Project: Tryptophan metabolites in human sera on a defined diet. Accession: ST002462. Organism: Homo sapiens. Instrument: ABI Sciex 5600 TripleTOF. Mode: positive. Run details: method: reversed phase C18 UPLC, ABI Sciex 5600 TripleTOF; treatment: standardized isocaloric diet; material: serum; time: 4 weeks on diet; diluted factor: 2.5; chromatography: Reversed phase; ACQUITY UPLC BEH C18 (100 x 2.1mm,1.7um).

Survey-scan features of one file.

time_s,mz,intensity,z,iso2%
633,149.147,6.8e1,-,-
633,86.067,6.3e1,-,-
635,355.253,1.0e3,-,-
635,297.241,5.2e2,-,-
635,308.254,2.7e2,-,-
635,291.192,1.8e2,-,-
635,301.110,1.4e2,-,-
635,163.092,1.2e2,-,-
635,165.145,1.1e2,-,-
635,271.295,9.5e1,-,-
635,144.115,8.5e1,-,-
635,126.067,7.0e1,-,-
637,97.972,3.5e2,-,-
637,69.998,2.7e2,-,-
637,153.142,2.7e2,-,-
637,79.027,2.2e2,-,-
637,336.169,1.5e2,-,-
637,258.128,8.1e1,-,-
639,321.205,9.0e2,-,-
639,115.974,5.1e2,-,-
639,150.143,3.7e2,-,-
639,139.126,3.5e2,-,-
639,141.972,3.3e2,-,-
639,125.974,1.8e2,-,-
639,268.134,1.8e2,-,-
639,235.157,1.3e2,-,-
639,128.081,1.2e2,-,-
639,158.134,1.1e2,-,-
639,343.255,9.7e1,-,-
639,113.044,9.2e1,-,-
642,60.048,1.0e3,-,-
642,342.305,9.0e2,1,-
642,273.200,2.1e2,-,-
642,302.175,1.8e2,-,-
642,70.996,1.4e2,-,-
642,371.152,1.1e2,-,-
644,383.215,7.4e2,-,-
644,97.961,2.9e2,-,-
644,195.159,2.3e2,-,-
646,261.141,3.5e2,-,-
